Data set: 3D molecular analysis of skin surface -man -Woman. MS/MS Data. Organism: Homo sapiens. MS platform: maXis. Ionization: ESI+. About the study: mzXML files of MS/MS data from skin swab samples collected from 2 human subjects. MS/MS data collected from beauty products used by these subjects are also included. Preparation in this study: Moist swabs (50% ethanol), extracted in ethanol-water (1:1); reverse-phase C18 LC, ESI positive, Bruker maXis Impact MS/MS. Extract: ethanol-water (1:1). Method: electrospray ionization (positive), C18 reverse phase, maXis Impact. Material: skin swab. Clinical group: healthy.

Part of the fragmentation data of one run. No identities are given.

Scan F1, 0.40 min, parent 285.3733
strong (>30%): 172.1180 132.1192 139.1143 165.0958 103.0771 215.1481 111.1148 166.8184 120.0803 166.0842 156.9784 246.0101 130.0960 167.1424 136.0707 154.0776 246.9786 158.9064 197.9844 163.1458 249.1880 238.0424

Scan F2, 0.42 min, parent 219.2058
strong (>30%): 132.1001 217.1055 173.1272 156.0350 217.1536 157.0777 181.0813 217.0670 139.1471 175.0963 201.1218 116.9727 175.0331 192.9658 176.1167 154.0109 197.8696 209.9440 184.0845
medium (5-30%): 160.0775

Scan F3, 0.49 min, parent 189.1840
strong (>30%): 143.1148 132.0991
medium (5-30%): 114.0686 144.1129 81.1148 165.9792 128.9525 187.1385 132.9417 145.1441 130.0485 126.9493

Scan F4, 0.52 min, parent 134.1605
strong (>30%): 132.1010 132.0644
medium (5-30%): 98.0945 114.0473

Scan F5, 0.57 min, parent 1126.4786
strong (>30%): 188.0681 189.0688 205.0960 144.0817 922.0104 402.0745 146.0545 128.8847 229.1597 206.0943
medium (5-30%): 116.0492 118.0621 764.0870 1017.5634 572.3299 196.0602 676.9499 789.9888 76.0042 483.2076 670.9578 923.0101

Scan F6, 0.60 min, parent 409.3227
strong (>30%): 205.0955 188.0740 223.0116
medium (5-30%): 272.0639 144.0826 229.0995 276.1026 147.0634 206.0999 337.1913 146.0561 101.9389 159.0897 348.9253 227.0651 317.9942 326.2004 390.2294 132.0781 369.3536 379.0493 147.0007

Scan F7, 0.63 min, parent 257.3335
strong (>30%): 105.0665 103.0732 130.0462 115.0333 178.8313 167.1400 243.1382 147.0804 137.1337 149.0950 255.1189 104.0593 176.9497 188.1756 206.0015 225.2099 178.2198
medium (5-30%): 208.2438

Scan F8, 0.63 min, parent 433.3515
strong (>30%): 188.0711 205.0941
medium (5-30%): 188.9379 257.1442 146.0588 344.9856 207.1197 118.0643 130.0712 393.9805 106.0478 229.1718 327.9818 89.9089 189.0747 95.9211 223.0978 295.9851 279.2060 115.9529 206.0901 411.2594

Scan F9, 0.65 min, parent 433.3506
strong (>30%): 188.0700 205.0965 206.0959 146.0571 189.0940 116.0665 132.0828 144.0771 170.0622 396.3817 145.0844 149.0635 110.9703
medium (5-30%): 151.0402 239.0201 323.0744 387.2364 204.9521 251.1082 285.0751 341.0096 359.0106

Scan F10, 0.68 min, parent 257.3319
strong (>30%): 98.0651 125.1023 213.0089 237.2149 214.8336 105.0697 145.1013 221.0255 122.0960 199.0166 153.1261 220.1006 219.1363 237.9050 253.7640 211.0040 221.1261
medium (5-30%): 199.0952 83.0183

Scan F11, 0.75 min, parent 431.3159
strong (>30%): 188.0693 145.8670 281.9998 123.0279 227.0750 429.2686 205.1021 325.0737 133.0934 345.1822 344.0593 357.0759 213.0119
medium (5-30%): 144.0773 296.1809 390.0338 282.9127 431.3117 343.0082 372.9848 388.2008 203.0511

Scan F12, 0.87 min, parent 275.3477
strong (>30%): 257.2448 193.0470 230.0410 113.1084 230.0712 241.1266 229.0161
medium (5-30%): 161.1449 130.0603 245.0541 250.0790 246.1362 202.1196 185.0099 258.2408

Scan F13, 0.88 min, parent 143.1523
strong (>30%): 125.0950 107.0826 115.0764 117.9653 115.0626 132.9835 118.0647 127.0373 99.0788 117.0529 107.0669 126.1038 141.0649 128.0508

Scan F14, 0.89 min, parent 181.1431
strong (>30%): 96.9699 164.9662 147.0423 133.0638 122.9950 146.9940 97.9638
medium (5-30%): 141.9549

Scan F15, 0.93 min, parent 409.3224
strong (>30%): 188.0684 205.0925 247.0706 384.2248 389.1981 274.0676 369.2100
medium (5-30%): 175.1078 251.1249 376.9851 360.1703 207.0977 407.2458 319.1108 348.1060 244.0181 321.2078 349.0384 139.0329 243.0121 272.0581 318.1127

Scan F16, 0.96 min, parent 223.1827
strong (>30%): 120.0832 166.0855 130.9765 207.1349 149.1004 182.9769 208.0350 172.1189 88.9890 174.9892 146.1197 205.0890 204.0251 183.1030 206.1023
medium (5-30%): 180.1249 221.1326 120.9119 141.9574 184.0989 179.1035 177.1013

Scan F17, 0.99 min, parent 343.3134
strong (>30%): 183.0968 215.0822 156.1378 331.9772 136.0784 163.0704 284.1832 251.9959 283.2816 326.0150 164.9153
medium (5-30%): 218.8866 283.0740 322.3357 327.0937 177.0007 183.8885
weak (<5%): 259.7684

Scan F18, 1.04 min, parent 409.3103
strong (>30%): 205.0994 188.0668 146.0573 397.4380 319.1964 175.0842 189.0757 239.1012 407.4250 195.1152 130.0651 183.0101 206.1083 183.0908
medium (5-30%): 347.2937 344.0825 372.1372 362.9629 349.0127 391.3872 118.0628 386.0214

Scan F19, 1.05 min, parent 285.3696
strong (>30%): 107.0795 137.0552 187.1680 197.1774 192.0477 216.2132 177.1588 123.1143 205.0242 153.1341 227.1353 283.1061 269.1849 97.1003 215.2079 198.2237 199.0623 268.2618 178.1676 229.7909 135.1124 283.0709

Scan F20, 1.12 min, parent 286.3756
strong (>30%): 237.0534 271.7931 141.1644 202.9808 109.0403 225.1096 136.8898 168.9619 235.0937 238.0009 229.1155 225.2111 158.9225 267.0540 216.0464 271.2062 200.0517 193.1191
medium (5-30%): 258.2411

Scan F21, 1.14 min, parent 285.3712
strong (>30%): 152.0549 187.1870 139.0705 101.0554 106.0460 164.1547 225.1095 233.2210 103.0696 115.0872 188.9853 149.1321 213.0879 229.2128 177.1650 214.0388 124.0788 243.2417 283.1645 219.1959 155.1672 139.1080

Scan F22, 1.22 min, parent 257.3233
strong (>30%): 237.1848 122.1073 124.1208 121.1023 173.1437 184.0071 103.0655 255.2247 191.0313 196.0945 226.1344 115.0743 130.9992 171.0346 111.1174 201.9924 238.2186 172.9500 107.0814
medium (5-30%): 219.1957 189.1740

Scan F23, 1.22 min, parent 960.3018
strong (>30%): 844.9640 827.6725 627.0084 836.4944 803.4377 835.0104 811.4382 918.7137 801.2677 858.5410 211.0854 449.9947 773.7626 804.9048 823.9958 868.0062 901.0977 331.1618 801.0762 953.8551 741.9172 759.0385

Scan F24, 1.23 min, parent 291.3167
strong (>30%): 160.1325 140.1000 158.9825 139.0352
medium (5-30%): 162.0606 132.1061 165.0583 128.9847 289.0947 186.0208 161.1350 168.9152 289.1590 187.9771 189.1274 211.1056 212.1071 220.8988 231.8008 243.1267 142.1210 254.7513

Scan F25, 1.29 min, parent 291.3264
strong (>30%): 160.1341 273.2189 139.0344 212.8875 247.1112 133.0639 165.0098 142.1218 229.1156 136.0715 200.9982 217.0418 228.1348
medium (5-30%): 251.0996 190.0536 208.9861 197.0459 178.8427 289.3046 129.9084 275.8889 289.2065

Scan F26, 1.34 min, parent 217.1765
strong (>30%): 171.9936 156.9468 115.0829 185.1100 130.0036 154.9837 100.9873 158.0755 173.9852 178.1461 199.1686 198.9689 202.0630 116.0304 183.1175 174.9892 159.0452 117.1563 128.9824
medium (5-30%): 100.0696 122.0061 172.0118

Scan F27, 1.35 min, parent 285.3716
strong (>30%): 149.1344 244.2426 145.1232 226.9910 173.1528 251.0995 215.0587 248.2604 195.1010 107.0814 101.0561 244.9545 124.9891 191.1853 115.0765 251.1247 93.0685 155.0753 216.0081 150.9844 205.1977 233.9872

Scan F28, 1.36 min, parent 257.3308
strong (>30%): 196.9117 119.0136 167.1406 187.1673 145.1184 173.1515 223.0511 125.0914 144.0799 227.9874 192.9447 99.0907 126.0927 239.1501 181.1545 216.2012 254.2022 143.8698

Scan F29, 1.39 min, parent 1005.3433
strong (>30%): 943.9871 972.5733 428.2889 729.3593 928.8867 754.3154 851.0603 790.9213 810.3565 958.0207
medium (5-30%): 478.9984 945.0029 539.3895 946.0365 949.0438 979.5918 959.8507 422.9156 635.9492 763.9093 822.2495 383.0907

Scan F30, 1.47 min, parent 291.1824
strong (>30%): 160.1327 273.2096 151.0354 165.0528 123.0428 139.0362 207.0654 97.8843 247.1102 140.0442 102.0923 256.8712 144.0993 249.0861 140.0979 125.0516 182.0852 245.0950 224.8858 205.0938 124.0456 218.9310
